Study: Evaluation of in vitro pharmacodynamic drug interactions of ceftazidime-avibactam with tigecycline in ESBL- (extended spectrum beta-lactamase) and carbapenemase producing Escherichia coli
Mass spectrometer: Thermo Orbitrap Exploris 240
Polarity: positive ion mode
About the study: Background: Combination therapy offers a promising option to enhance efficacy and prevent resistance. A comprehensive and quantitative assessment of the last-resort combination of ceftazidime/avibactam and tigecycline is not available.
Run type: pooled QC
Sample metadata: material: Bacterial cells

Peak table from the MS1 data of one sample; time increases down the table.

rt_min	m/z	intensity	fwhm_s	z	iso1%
4.10	576.342	1.2e6	14	1	34
4.10	229.178	5.2e5	8	-	-
4.12	738.475	2.4e6	18	1	48
4.12	265.145	5.6e5	11	-	-
4.12	429.271	5.4e5	28	-	-
4.13	295.176	2.5e6	30	1	18
4.13	431.229	6.9e5	9	-	-
4.15	339.166	3.0e6	18	1	21
4.15	311.160	9.1e5	19	-	-
4.15	663.323	5.3e5	13	-	-
4.17	532.310	1.4e6	25	1	33
4.17	751.507	1.4e6	11	1	50
4.17	229.174	9.0e5	13	-	-
4.17	570.349	6.8e5	19	-	-
4.17	392.193	6.4e5	9	-	-
4.18	70.064	6.0e6	4	-	-
4.18	327.210	3.1e6	39	-	-
4.18	355.150	2.0e6	26	-	-
4.18	583.297	1.1e6	19	-	-
4.18	596.328	6.7e5	10	-	-
4.18	273.155	5.3e5	20	-	-
4.20	229.108	2.7e6	8	-	-
4.20	636.415	1.6e6	12	-	-
4.20	229.128	6.9e5	13	-	-
4.20	242.194	5.9e5	5	-	-
4.20	305.303	5.5e5	16	-	-
4.21	74.071	2.7e6	4	-	-
4.21	229.141	1.6e6	13	-	-
4.23	656.365	9.3e5	16	-	-
4.23	787.458	5.7e5	11	-	-
4.24	229.201	3.2e6	10	1	15
4.24	416.215	1.4e6	12	-	-
4.24	583.392	1.4e6	8	1	40
4.24	84.081	7.3e5	30	-	-
4.26	74.071	5.2e6	6	-	-
4.26	635.412	4.1e6	18	-	-
4.26	457.302	2.3e6	17	1	25
4.26	251.137	1.9e6	16	-	-
4.26	432.189	1.2e6	9	1	31
4.26	578.321	1.1e6	20	-	-
4.26	86.095	9.7e5	5	-	-
4.26	467.297	9.3e5	8	-	-
4.26	554.354	6.5e5	23	-	-
4.26	356.153	5.1e5	7	-	-
4.27	587.387	1.6e6	7	-	-
4.27	612.381	5.3e5	6	-	-
4.29	120.081	4.9e6	14	-	-
4.30	267.110	7.6e5	13	-	-
4.30	561.300	6.2e5	20	-	-
4.30	558.313	5.7e5	14	-	-
4.30	182.081	5.2e5	12	-	-
4.32	543.361	1.2e6	7	-	-
4.32	669.396	9.2e5	11	-	-
4.32	686.360	6.7e5	11	-	-
4.32	611.376	5.8e5	22	-	-
4.33	183.149	2.1e6	22	1	14
4.33	552.279	9.9e5	20	-	-
4.33	472.303	5.0e5	15	-	-
4.35	229.202	3.0e6	12	-	-
4.35	229.166	2.5e6	9	-	-
4.35	115.086	5.3e5	22	-	-
4.35	725.443	5.1e5	16	-	-
4.37	214.119	1.7e6	13	-	-
4.37	229.170	1.4e6	18	-	-
4.37	334.179	1.2e6	11	-	-
4.37	229.119	6.9e5	24	-	-
4.37	229.127	5.9e5	7	-	-
4.37	574.380	5.7e5	9	-	-
4.38	698.444	2.2e6	13	1	39
4.38	742.470	1.5e6	17	-	-
4.38	479.297	1.3e6	44	-	-
4.38	181.097	1.1e6	10	-	-
4.38	346.233	1.1e6	8	-	-
4.38	536.305	9.1e5	24	-	-
4.38	607.380	9.0e5	10	-	-
4.38	562.326	7.6e5	11	-	-
4.38	492.279	7.3e5	18	-	-
4.38	414.235	5.2e5	11	-	-
4.40	423.260	3.3e6	32	-	-
4.40	229.108	3.2e6	15	-	-
4.40	701.443	7.4e5	30	1	49
4.40	440.250	5.3e5	12	-	-
4.41	620.365	6.8e5	13	-	-
4.41	591.353	5.5e5	15	-	-
4.43	755.502	1.1e6	9	1	46
4.43	229.173	9.5e5	9	-	-
4.44	225.160	4.3e6	10	1	18
4.44	711.475	1.5e6	10	-	-
4.44	531.358	5.1e5	22	-	-
4.46	87.100	2.3e6	11	-	-
4.46	417.216	2.2e6	15	-	-
4.46	299.160	1.5e6	12	-	-
4.46	212.074	1.4e6	17	-	-
4.46	229.203	1.3e6	9	-	-
4.46	243.183	1.3e6	10	-	-
4.46	527.307	8.1e5	11	-	-
4.46	743.473	6.1e5	18	-	-
4.46	202.127	5.6e5	14	-	-
4.46	540.338	5.0e5	15	-	-
4.48	358.208	1.4e6	9	1	27
4.48	508.253	9.5e5	13	-	-
4.48	714.475	7.2e5	8	-	-
4.49	473.297	3.2e6	21	-	-
4.49	392.218	2.0e6	20	1	29
4.49	424.263	9.1e5	18	-	-
4.49	297.156	7.1e5	12	-	-
4.49	633.396	7.0e5	9	-	-
4.49	712.479	5.4e5	12	-	-
4.51	201.123	4.6e6	14	-	-
4.51	663.428	2.1e6	10	-	-
4.51	559.381	1.0e6	13	-	-
4.51	242.196	6.4e5	6	-	-
4.52	173.128	4.2e6	15	1	10
4.52	214.086	2.5e6	7	1	10
4.52	158.096	2.0e6	8	1	15
4.52	221.092	1.1e6	16	-	-
4.52	685.410	6.2e5	18	1	34
4.54	136.075	7.4e5	7	-	-
4.55	287.171	1.8e6	20	-	-
4.55	530.354	1.5e6	37	-	-
4.55	103.054	1.0e6	8	-	-
4.55	474.300	9.2e5	18	-	-
4.55	297.126	6.8e5	11	-	-
4.55	557.365	6.3e5	20	-	-
4.55	664.431	6.1e5	20	-	-
4.55	505.277	5.6e5	20	-	-
4.55	295.152	5.6e5	8	-	-
4.57	302.207	1.5e6	14	-	-
4.57	297.171	1.2e6	8	-	-
4.57	433.244	8.3e5	15	1	35
4.58	626.375	2.0e6	12	1	39
4.58	130.097	8.4e5	7	-	-
4.58	251.122	5.2e5	19	-	-
4.58	218.158	5.1e5	38	-	-
4.58	382.245	5.1e5	11	-	-
4.58	171.113	5.0e5	12	-	-
4.60	136.076	1.5e6	8	-	-
4.60	589.322	1.1e6	10	1	48
4.60	278.138	5.7e5	9	-	-
4.63	72.081	1.8e6	6	-	-
4.63	132.098	1.4e6	13	-	-
4.63	207.088	9.7e5	16	-	-
4.63	229.174	6.5e5	9	-	-
4.63	74.060	5.8e5	7	-	-
4.65	311.102	5.2e6	10	1	21
4.65	523.312	2.4e6	12	-	-
4.65	557.296	1.6e6	10	1	28
4.65	666.334	6.9e5	12	1	34
4.66	187.144	3.3e6	16	-	-
4.66	295.176	2.0e6	7	-	-
4.66	546.349	1.7e6	45	1	42
4.66	126.101	1.7e6	7	-	-
4.66	296.162	6.5e5	13	-	-
4.66	566.271	5.6e5	7	-	-
4.68	166.081	2.8e6	10	-	-
4.68	564.339	1.4e6	12	1	41
4.68	542.354	1.2e6	11	1	28
4.68	104.053	7.9e5	14	-	-
4.68	333.121	7.9e5	12	-	-
4.68	614.271	5.9e5	8	-	-
4.69	288.149	2.2e6	11	-	-
4.69	132.065	1.6e6	96	-	-
4.69	562.370	9.7e5	32	-	-
4.69	612.305	9.2e5	23	-	-
4.69	524.315	8.2e5	11	-	-
4.69	561.291	5.8e5	8	-	-
4.71	314.207	2.3e6	26	-	-
4.71	263.124	1.3e6	10	-	-
4.71	333.144	9.4e5	14	-	-
4.71	595.276	8.9e5	8	-	-
4.71	577.342	6.8e5	8	-	-
4.71	263.113	6.6e5	9	-	-
4.71	586.308	6.0e5	10	-	-
4.71	443.250	5.5e5	10	-	-
4.72	370.174	5.4e6	20	1	20
4.72	354.200	3.4e6	21	1	21
4.72	491.286	3.2e6	13	-	-
4.72	263.151	2.5e6	15	-	-
4.72	580.334	1.9e6	32	-	-
4.72	263.120	1.2e6	15	-	-
4.72	452.250	7.1e5	8	-	-
4.72	236.092	6.8e5	13	-	-
4.72	189.123	6.0e5	15	-	-
4.72	355.234	5.4e5	21	-	-
4.74	103.054	4.6e6	8	1	10
4.74	167.083	1.7e6	10	-	-
4.76	537.255	2.3e6	16	1	35
4.76	526.274	1.6e6	12	-	-
4.76	251.137	1.0e6	21	-	-
4.76	600.323	9.6e5	29	-	-
4.76	523.239	9.3e5	17	-	-
4.76	178.086	8.2e5	14	-	-
4.77	166.090	4.1e6	15	-	-
4.77	131.049	3.6e6	14	-	-
4.77	192.102	3.4e6	18	1	20
4.77	166.056	1.4e6	10	-	-
4.77	107.049	1.1e6	13	-	-
4.77	267.110	8.5e5	18	-	-
4.77	166.096	7.6e5	6	-	-
4.77	65.785	7.0e5	16	-	-
4.77	166.077	6.5e5	16	-	-
4.79	166.082	3.5e6	11	-	-
4.79	190.086	1.7e6	15	-	-
4.79	481.265	1.1e6	11	-	-
4.79	118.065	7.4e5	12	-	-
4.79	77.038	6.3e5	7	-	-
4.80	263.153	2.2e6	10	-	-
4.80	72.081	2.0e6	13	-	-
4.80	268.133	1.5e6	14	-	-
4.80	228.417	1.5e6	26	-	-
4.80	166.093	1.3e6	7	-	-
4.80	492.289	9.7e5	14	-	-
4.80	122.096	9.5e5	16	-	-
4.80	335.171	4.9e5	7	-	-
4.82	166.091	3.6e6	15	-	-
4.82	126.101	3.2e6	10	-	-
4.82	285.121	2.9e6	12	1	19
4.82	65.785	2.0e6	16	-	-
4.82	263.199	1.6e6	13	1	29
4.82	263.083	1.5e6	11	-	-
4.82	120.084	1.3e6	11	-	-
4.82	166.116	1.2e6	9	-	-
4.82	166.058	9.5e5	11	-	-
4.82	171.103	8.0e5	11	-	-
4.82	152.057	7.1e5	7	-	-
4.83	525.270	4.1e6	13	-	-
4.83	516.339	2.3e6	16	-	-
4.83	263.196	1.9e6	16	1	25
4.83	576.339	1.7e6	19	-	-
4.83	228.418	1.3e6	10	-	-
4.83	468.281	6.4e5	20	-	-
4.85	550.323	5.2e6	16	1	38
4.85	301.095	3.9e6	13	1	15
4.85	305.174	3.3e6	12	1	17
4.85	610.355	3.0e6	19	1	33
4.85	509.239	1.3e6	7	-	-
4.85	634.308	1.0e6	21	-	-
4.85	471.292	9.7e5	25	-	-
4.85	245.128	8.5e5	16	-	-
4.85	547.252	6.7e5	9	-	-
4.85	352.163	6.3e5	16	-	-
4.85	217.133	5.5e5	17	-	-
4.85	636.360	5.3e5	17	-	-
4.86	247.108	5.4e6	14	1	18
4.86	214.086	1.3e6	9	-	-
4.86	87.093	7.4e5	9	-	-
4.86	270.181	6.2e5	12	-	-
4.86	346.234	5.5e5	16	-	-
4.86	608.365	5.4e5	12	-	-
4.88	158.096	1.6e6	7	-	-
4.88	188.071	5.9e5	5	-	-
4.88	269.089	5.7e5	8	-	-
4.90	132.098	3.3e6	7	-	-
4.91	288.192	4.6e6	14	1	16
4.91	503.271	2.5e6	16	-	-
4.91	132.081	1.8e6	7	-	-
4.91	132.122	1.5e6	8	-	-
4.91	105.070	1.3e6	20	-	-
4.91	371.265	7.3e5	14	-	-
4.91	517.342	6.5e5	20	-	-
4.91	540.290	5.4e5	6	-	-
4.91	154.086	5.1e5	26	-	-
4.93	70.065	4.5e6	7	-	-
4.93	326.147	2.9e6	12	1	15
4.93	408.213	2.5e6	15	1	22
4.93	256.184	1.6e6	8	-	-
4.93	310.174	1.3e6	12	-	-
4.93	565.342	5.3e5	14	-	-
4.94	133.108	1.6e6	11	-	-
4.94	373.256	8.4e5	6	-	-
4.94	648.311	7.6e5	14	-	-
4.94	143.118	6.9e5	14	-	-
4.94	132.061	6.9e5	6	-	-
4.94	111.044	4.9e5	7	-	-
4.96	257.174	4.2e6	7	1	11
4.96	132.081	1.8e6	6	-	-
4.96	197.128	1.6e6	9	-	-
4.96	440.214	8.6e5	19	-	-
4.96	64.045	6.2e5	4	-	-
4.96	319.116	5.7e5	9	-	-
4.96	504.274	5.4e5	16	-	-
4.96	132.116	5.2e5	6	-	-
4.96	410.188	5.2e5	11	-	-
4.97	334.176	2.1e6	26	1	25
4.97	626.398	1.7e6	7	1	38
4.97	291.134	1.3e6	12	-	-
4.97	515.355	5.4e5	6	-	-
4.97	408.188	5.2e5	5	-	-
4.99	234.149	4.0e6	25	-	-
4.99	492.213	1.8e6	7	1	37
4.99	87.093	1.5e6	11	-	-
4.99	171.113	1.1e6	9	-	-
4.99	393.211	1.1e6	15	-	-
4.99	447.202	8.8e5	6	-	-
4.99	599.376	8.7e5	17	1	41
4.99	246.189	6.3e5	23	-	-
4.99	563.355	6.0e5	7	-	-
4.99	256.234	5.1e5	6	-	-
5.00	380.218	3.5e6	9	1	26
5.00	133.099	2.4e6	16	-	-
5.00	388.130	7.3e5	9	-	-
5.00	557.296	6.7e5	9	-	-
5.00	418.174	6.3e5	9	-	-
5.00	145.133	5.4e5	11	-	-
5.02	200.164	3.6e6	14	1	13
5.02	336.192	1.8e6	11	1	20
5.02	598.323	1.4e6	9	1	35
5.02	642.348	8.1e5	7	-	-
5.02	374.147	7.9e5	11	-	-
5.02	581.337	6.5e5	32	-	-
5.02	256.162	6.1e5	13	-	-
5.02	254.108	5.5e5	10	-	-
5.03	195.113	2.2e6	14	1	12
5.03	254.152	2.2e6	7	-	-
5.03	409.185	2.1e6	19	-	-
5.03	254.150	1.5e6	5	-	-
5.03	591.281	1.3e6	8	-	-
5.03	564.339	9.9e5	7	-	-
5.03	367.105	8.2e5	8	-	-
5.03	132.109	7.8e5	15	-	-
5.03	293.161	6.5e5	11	-	-
5.03	235.152	6.3e5	19	-	-
5.03	186.112	5.9e5	15	-	-
5.05	228.419	7.6e5	7	-	-
5.07	255.158	6.0e6	11	-	-
5.07	132.123	1.9e6	8	-	-
5.07	86.098	1.7e6	8	-	-
5.07	160.108	9.8e5	10	-	-
5.07	63.541	7.7e5	11	-	-
5.08	633.360	2.6e6	14	1	45
5.08	624.382	2.3e6	9	1	27
5.08	230.186	1.8e6	9	-	-
5.08	725.339	9.8e5	7	1	42
5.08	582.295	9.7e5	17	-	-
5.08	321.156	8.4e5	25	-	-
5.08	331.156	7.5e5	11	-	-
5.08	636.359	6.1e5	4	-	-
5.08	414.234	5.6e5	16	-	-
5.08	664.414	5.4e5	8	-	-
5.10	158.117	2.3e6	43	1	14
5.10	132.122	1.1e6	4	-	-
5.11	372.177	1.4e6	41	1	21
5.11	330.202	8.2e5	19	-	-
5.11	281.099	7.8e5	11	-	-
5.11	84.081	5.9e5	14	-	-
5.13	371.240	2.4e6	10	1	15
5.14	74.060	3.1e6	9	-	-
5.14	390.169	1.7e6	11	1	19
5.14	322.176	5.6e5	16	-	-
5.16	90.055	2.5e6	79	-	-
5.16	302.207	1.5e6	14	1	18
5.16	397.256	1.2e6	10	-	-
5.17	458.228	9.9e5	8	1	28
5.20	129.102	4.5e6	5	-	-
5.20	646.392	1.4e6	7	1	40
5.20	428.250	1.3e6	16	-	-
5.20	440.250	1.1e6	18	1	29
5.20	243.116	5.6e5	7	-	-
5.22	240.146	2.7e6	7	1	13
5.22	277.168	1.1e6	7	-	-
5.22	181.097	1.0e6	12	-	-
5.22	265.112	1.0e6	15	-	-
5.22	120.065	9.7e5	27	-	-
5.22	299.233	8.8e5	46	-	-
5.22	84.081	8.3e5	7	-	-
5.22	117.102	5.8e5	11	-	-
5.24	686.423	3.1e6	7	1	36
5.24	259.144	1.5e6	9	-	-
5.24	579.299	7.1e5	7	-	-
5.24	277.085	5.8e5	24	-	-
5.24	316.186	5.0e5	17	-	-
5.25	595.327	5.8e6	7	1	31
5.25	118.086	5.1e6	7	-	-
5.25	593.365	3.9e6	7	1	33
5.25	358.120	3.9e6	7	1	12
5.25	217.137	2.6e6	9	1	11
5.25	342.146	1.7e6	8	1	19
5.25	635.376	1.5e6	7	1	43
5.25	548.311	1.1e6	10	1	28
5.25	256.097	9.7e5	9	-	-
5.25	625.337	8.8e5	8	1	40
5.25	649.391	8.6e5	9	1	40
5.25	639.320	8.5e5	6	1	37
5.25	708.428	8.4e5	18	1	37
5.25	545.311	6.4e5	6	-	-
5.25	398.169	5.9e5	11	-	-
5.25	588.360	5.7e5	17	1	26
5.25	279.170	5.6e5	42	-	-
5.25	286.212	5.4e5	34	-	-
5.27	69.070	3.1e6	10	-	-
5.27	449.216	2.3e6	18	1	20
5.27	245.132	2.1e6	8	1	14
5.27	525.303	2.0e6	20	1	26
5.27	534.295	1.5e6	7	1	26
5.27	547.327	1.4e6	8	-	-
5.27	433.242	8.4e5	17	1	30
5.28	481.265	3.6e6	9	1	34
5.28	84.081	1.1e6	6	-	-
5.28	637.358	9.3e5	8	1	39
5.28	458.206	5.2e5	11	-	-
